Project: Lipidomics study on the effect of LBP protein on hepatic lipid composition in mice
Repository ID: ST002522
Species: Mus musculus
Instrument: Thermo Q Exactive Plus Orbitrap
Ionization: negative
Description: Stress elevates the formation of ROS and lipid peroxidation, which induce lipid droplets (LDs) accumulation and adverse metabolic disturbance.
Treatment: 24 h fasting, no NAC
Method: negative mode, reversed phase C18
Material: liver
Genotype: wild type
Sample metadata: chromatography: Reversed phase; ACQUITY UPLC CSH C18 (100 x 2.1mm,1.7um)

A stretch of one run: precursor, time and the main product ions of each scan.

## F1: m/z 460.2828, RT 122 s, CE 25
#peak_mz int
78.958 44
92.947 13
95.091 14
115.920 20
140.011 67
196.038 188
263.238 18
399.232 42
460.283 1000

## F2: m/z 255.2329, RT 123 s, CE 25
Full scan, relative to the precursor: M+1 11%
#peak_mz int
255.168 7
255.233 1000
255.297 8

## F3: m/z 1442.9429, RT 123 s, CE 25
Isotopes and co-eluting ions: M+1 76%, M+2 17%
#peak_mz int
196.037 40
214.049 10
255.233 472
452.278 1000

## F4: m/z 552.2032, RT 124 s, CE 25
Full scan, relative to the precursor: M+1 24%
#peak_mz int
78.958 123
141.959 190
152.995 397
179.892 91
196.894 209
205.931 65
222.934 65
235.918 59
236.926 63
255.233 144
267.233 92
277.953 65
283.243 124
327.233 259
409.235 174
450.264 68
475.155 141
492.159 187
492.307 111
516.182 351
534.194 186
552.204 1000

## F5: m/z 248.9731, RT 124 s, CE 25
#peak_mz int
151.025 13
248.973 1000

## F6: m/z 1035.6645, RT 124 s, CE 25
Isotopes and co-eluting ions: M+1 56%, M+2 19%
#peak_mz int
120.074 11
224.069 25
255.233 336
480.309 1000
540.331 85

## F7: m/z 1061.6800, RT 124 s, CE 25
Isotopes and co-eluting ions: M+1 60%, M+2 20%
#peak_mz int
120.074 11
224.069 54
242.080 19
255.233 333
281.248 448
480.309 944
506.325 1000
540.330 75
566.346 78

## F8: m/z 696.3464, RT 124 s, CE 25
#peak_mz int
113.068 16
146.960 17
174.955 71
196.037 56
214.049 23
255.188 13
255.233 773
255.257 12
301.228 13
452.278 1000
452.353 22

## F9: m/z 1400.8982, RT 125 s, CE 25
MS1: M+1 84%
#peak_mz int
113.068 11
196.037 42
255.233 442
301.222 36
452.278 1000

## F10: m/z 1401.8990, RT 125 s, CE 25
#peak_mz int
113.067 13
196.037 52
228.823 11
255.233 483
256.236 142
301.206 17
452.278 1000
453.209 17
453.282 490
533.127 12

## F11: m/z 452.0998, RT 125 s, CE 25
#peak_mz int
196.037 97
214.048 22
255.233 1000

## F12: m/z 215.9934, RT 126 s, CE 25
#peak_mz int
144.008 19
215.993 1000

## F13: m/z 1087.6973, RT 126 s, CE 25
#peak_mz int
144.897 11
151.095 12
168.041 10
184.900 12
224.069 26
255.233 37
281.249 455
301.225 16
307.266 35
342.902 12
452.279 15
480.311 63
506.325 1000
532.338 61
566.348 82
666.063 13
815.389 13
952.908 12

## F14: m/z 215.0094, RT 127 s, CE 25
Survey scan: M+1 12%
#peak_mz int
214.961 5
214.971 5
215.009 1000
215.049 5
215.058 10
215.128 11

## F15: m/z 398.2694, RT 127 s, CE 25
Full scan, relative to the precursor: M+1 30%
#peak_mz int
88.039 1000
164.071 44
301.232 37
398.270 743

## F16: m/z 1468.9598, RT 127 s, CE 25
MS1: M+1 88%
#peak_mz int
196.037 55
214.048 13
255.233 445
281.248 243
301.233 12
452.278 1000
453.286 14
478.294 432

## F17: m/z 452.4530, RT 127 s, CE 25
#peak_mz int
140.011 13
196.037 101
214.048 18
255.233 1000

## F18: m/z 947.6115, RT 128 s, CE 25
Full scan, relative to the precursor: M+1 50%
#peak_mz int
113.066 11
196.038 65
214.048 17
255.233 720
452.278 1000

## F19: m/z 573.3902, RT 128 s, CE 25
#peak_mz int
128.006 16
190.771 18
224.068 78
227.116 54
255.232 49
288.292 839
301.227 38
513.369 1000

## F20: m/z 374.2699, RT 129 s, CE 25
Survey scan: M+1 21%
#peak_mz int
88.039 874
374.270 1000

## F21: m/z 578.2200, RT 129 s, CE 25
#peak_mz int
78.958 115
115.039 116
115.920 58
141.959 201
152.995 403
179.892 70
196.895 185
205.931 101
222.934 71
235.919 85
236.926 70
255.232 68
277.953 56
281.248 142
435.253 127
476.277 60
501.173 118
517.165 43
518.174 174
542.198 272
560.210 167
578.219 1000

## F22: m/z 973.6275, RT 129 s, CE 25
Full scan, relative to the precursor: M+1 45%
#peak_mz int
78.958 11
140.011 10
196.038 111
214.048 31
255.233 490
281.249 742
452.278 713
478.294 1000

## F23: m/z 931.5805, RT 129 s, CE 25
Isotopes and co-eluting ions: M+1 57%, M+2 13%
#peak_mz int
78.958 12
140.011 16
196.038 131
214.048 30
255.233 642
281.248 810
452.278 828
478.294 1000

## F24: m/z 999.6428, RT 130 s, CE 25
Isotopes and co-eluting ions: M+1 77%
#peak_mz int
196.038 66
214.048 21
227.004 11
255.234 46
281.249 777
307.264 14
452.278 62
478.294 1000

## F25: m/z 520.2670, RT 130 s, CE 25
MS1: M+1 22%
#peak_mz int
113.068 10
140.010 11
152.995 20
196.037 102
214.049 13
226.804 16
255.233 1000
281.248 43
301.220 16
452.279 934
520.263 23

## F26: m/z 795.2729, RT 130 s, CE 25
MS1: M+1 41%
#peak_mz int
99.925 51
100.933 72
105.043 24
115.920 1000
158.975 644
168.064 27
255.233 477
359.856 26
361.250 26
382.918 28
452.207 40
452.279 551

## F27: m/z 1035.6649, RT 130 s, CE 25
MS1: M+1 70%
#peak_mz int
224.069 27
255.233 354
301.215 13
480.310 1000
540.331 75

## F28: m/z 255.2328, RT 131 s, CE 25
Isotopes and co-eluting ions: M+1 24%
#peak_mz int
255.160 12
255.165 13
255.233 1000

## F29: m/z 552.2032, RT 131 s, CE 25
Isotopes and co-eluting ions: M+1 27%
#peak_mz int
78.958 130
141.959 171
152.995 392
179.892 65
196.895 180
205.931 71
222.935 61
224.069 63
235.919 64
236.927 58
242.079 73
255.233 139
277.954 53
283.243 304
327.233 675
409.236 151
411.186 62
475.156 151
492.159 194
516.183 333
534.191 172
552.206 1000

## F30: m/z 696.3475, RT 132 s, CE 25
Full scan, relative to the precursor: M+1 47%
#peak_mz int
75.095 15
146.961 22
174.956 103
196.038 68
228.205 22
228.226 21
255.233 774
301.224 23
439.019 16
452.217 20
452.278 1000
665.191 18

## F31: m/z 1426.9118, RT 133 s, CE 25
#peak_mz int
140.010 32
143.139 29
196.038 68
226.836 56
226.860 63
255.233 497
281.249 463
301.215 60
452.278 1000
478.294 828
669.481 31
794.782 31
1067.942 41

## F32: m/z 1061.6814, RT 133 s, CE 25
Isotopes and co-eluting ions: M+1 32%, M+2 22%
#peak_mz int
107.877 16
168.049 20
224.069 53
255.233 337
260.047 20
281.248 383
350.756 17
384.021 19
480.310 872
506.325 1000
506.411 37
540.330 73
566.346 63
577.599 20
1044.444 23

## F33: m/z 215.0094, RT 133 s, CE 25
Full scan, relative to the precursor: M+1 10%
#peak_mz int
214.960 6
215.009 1000
215.049 6
215.058 8
215.128 10

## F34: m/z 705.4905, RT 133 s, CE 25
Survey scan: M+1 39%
#peak_mz int
104.914 5
117.035 10
177.164 5
229.195 16
261.763 5
283.243 139
284.246 8
301.202 9
303.232 34
307.747 6
321.226 6
327.233 296
328.236 22
377.250 18
524.094 6
567.786 6
705.492 1000

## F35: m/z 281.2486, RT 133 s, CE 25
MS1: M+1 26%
#peak_mz int
281.176 10
281.189 6
281.248 1000
281.341 5

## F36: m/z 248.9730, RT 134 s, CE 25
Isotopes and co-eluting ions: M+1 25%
#peak_mz int
151.025 7
227.210 7
248.973 1000

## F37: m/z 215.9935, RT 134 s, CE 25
#peak_mz int
144.008 19
172.005 5
215.993 1000

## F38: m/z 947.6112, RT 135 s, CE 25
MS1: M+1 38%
#peak_mz int
113.067 12
196.037 68
214.048 19
255.233 758
452.278 1000

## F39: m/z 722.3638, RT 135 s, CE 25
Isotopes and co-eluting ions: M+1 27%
#peak_mz int
168.034 17
196.038 67
248.015 14
267.080 14
281.212 34
281.248 821
301.227 30
396.017 16
478.211 34
478.293 1000
478.374 24

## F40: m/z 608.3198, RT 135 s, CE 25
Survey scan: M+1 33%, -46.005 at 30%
#peak_mz int
112.985 909
152.996 36
196.038 136
223.965 39
238.055 46
255.234 68
279.233 128
279.992 75
298.000 384
426.258 45
445.163 60
476.277 86
515.945 47
516.242 72
561.978 34
562.247 1000
608.317 88

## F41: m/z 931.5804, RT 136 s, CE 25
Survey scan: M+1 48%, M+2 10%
#peak_mz int
78.958 16
113.067 11
140.011 14
196.037 133
214.048 33
255.233 661
281.248 849
295.228 26
436.284 38
452.278 891
478.294 1000

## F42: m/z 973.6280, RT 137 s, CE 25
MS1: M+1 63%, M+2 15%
#peak_mz int
196.038 75
214.048 18
255.233 130
281.248 750
452.278 182
478.294 1000

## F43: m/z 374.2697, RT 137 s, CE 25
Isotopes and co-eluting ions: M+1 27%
#peak_mz int
88.039 862
94.923 9
99.925 14
168.047 11
225.022 9
301.239 15
327.146 10
352.741 10
374.270 1000

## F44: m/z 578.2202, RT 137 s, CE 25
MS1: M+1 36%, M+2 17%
#peak_mz int
78.958 134
115.039 76
141.960 144
143.071 85
152.995 397
179.892 75
196.895 188
205.931 98
222.934 75
235.918 53
255.233 100
277.952 51
281.249 147
435.252 140
476.272 58
501.173 131
518.174 163
534.226 51
535.176 45
542.197 259
560.208 182
578.219 1000

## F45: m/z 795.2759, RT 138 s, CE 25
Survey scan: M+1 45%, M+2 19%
#peak_mz int
88.918 35
100.932 55
110.948 35
115.920 1000
158.975 676
193.221 34
226.960 94
255.233 63
287.926 39
301.208 44
301.240 51
355.989 33
426.953 39
452.278 93

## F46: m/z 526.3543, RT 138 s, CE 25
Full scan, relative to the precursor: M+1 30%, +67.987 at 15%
#peak_mz int
168.041 16
196.037 15
214.048 13
255.231 14
285.255 20
301.208 17
327.232 14
329.247 125
377.247 15
466.330 1000
480.309 14

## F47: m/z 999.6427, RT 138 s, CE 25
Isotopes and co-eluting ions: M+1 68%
#peak_mz int
105.860 14
171.965 14
176.099 16
196.038 86
214.048 27
255.233 52
281.248 804
282.251 16
307.263 67
436.283 23
452.279 63
478.212 30
478.294 1000
478.376 25
483.251 16
504.312 84
819.339 15
885.939 16

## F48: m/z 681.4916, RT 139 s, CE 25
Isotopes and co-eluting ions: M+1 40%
#peak_mz int
100.906 6
126.883 5
128.850 5
143.969 6
144.912 7
259.243 24
279.233 344
280.235 18
301.211 10
303.233 363
303.265 6
304.236 21
344.117 6
345.223 7
377.249 11
437.285 13
478.295 10
497.507 6
653.305 8
681.492 1000

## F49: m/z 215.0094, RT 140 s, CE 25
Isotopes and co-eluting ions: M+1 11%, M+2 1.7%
#peak_mz int
214.961 6
215.009 1000
215.049 6
215.058 9
215.127 12

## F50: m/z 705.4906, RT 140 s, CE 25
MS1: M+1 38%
#peak_mz int
105.099 10
229.197 13
229.839 13
279.232 22
283.243 115
303.234 61
327.233 236
328.238 17
377.253 18
565.279 11
705.492 1000

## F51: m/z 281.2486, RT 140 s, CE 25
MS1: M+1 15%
#peak_mz int
227.205 16
281.248 1000

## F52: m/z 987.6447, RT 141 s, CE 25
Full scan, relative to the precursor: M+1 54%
#peak_mz int
168.062 21
178.121 26
196.038 90
229.227 36
281.249 911
281.285 29
342.809 24
466.292 41
478.294 1000
478.374 38

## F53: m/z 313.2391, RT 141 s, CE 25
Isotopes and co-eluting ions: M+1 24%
#peak_mz int
75.008 443
111.118 31
119.856 34
129.091 37
183.139 76
255.233 171
269.212 67
295.226 78
301.226 33
313.235 1000

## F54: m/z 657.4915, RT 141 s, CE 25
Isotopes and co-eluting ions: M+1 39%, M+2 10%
#peak_mz int
279.233 878
280.236 42
321.225 16
377.250 11
657.492 1000

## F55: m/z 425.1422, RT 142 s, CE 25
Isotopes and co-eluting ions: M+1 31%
#peak_mz int
99.925 931
100.933 61
115.920 1000
116.928 363
144.899 40
164.071 146
165.074 78
171.147 33
227.078 55
239.001 56
301.225 86
407.128 75
425.142 449

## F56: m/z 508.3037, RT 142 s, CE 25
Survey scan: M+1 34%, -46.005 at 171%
#peak_mz int
99.925 127
110.941 41
152.995 115
156.108 33
157.967 37
219.940 30
224.033 52
279.232 47
280.234 48
281.248 105
282.250 149
283.264 1000
301.204 78
301.243 52
420.195 55
508.307 855

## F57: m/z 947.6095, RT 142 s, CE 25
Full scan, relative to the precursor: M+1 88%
#peak_mz int
196.038 73
228.145 31
255.233 661
301.212 20
406.435 18
438.287 20
452.206 29
452.278 1000
458.723 19
653.647 20
817.324 19

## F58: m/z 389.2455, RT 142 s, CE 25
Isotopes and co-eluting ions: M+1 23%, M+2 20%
#peak_mz int
102.055 1000
168.046 325
227.930 420
301.221 500
308.667 512

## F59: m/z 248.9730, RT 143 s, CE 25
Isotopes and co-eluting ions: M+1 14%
#peak_mz int
112.984 7
141.128 5
248.973 1000

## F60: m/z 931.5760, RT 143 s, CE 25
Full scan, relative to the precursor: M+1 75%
#peak_mz int
140.012 48
161.849 34
196.037 191
234.929 36
255.233 535
281.249 727
301.202 73
301.242 79
436.284 1000
452.278 736
478.293 815
520.562 33
663.193 42

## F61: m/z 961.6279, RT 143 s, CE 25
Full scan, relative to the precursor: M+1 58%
#peak_mz int
163.045 51
196.037 110
224.080 50
255.233 615
269.248 611
301.222 69
302.749 62
452.279 1000
466.175 62
466.295 947
924.155 61

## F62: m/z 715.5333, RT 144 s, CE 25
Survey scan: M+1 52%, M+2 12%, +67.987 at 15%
#peak_mz int
279.233 1000
280.236 47
715.533 68

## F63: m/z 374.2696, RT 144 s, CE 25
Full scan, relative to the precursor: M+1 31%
#peak_mz int
88.039 522
147.045 27
164.071 230
226.217 26
237.845 20
301.216 65
374.269 1000
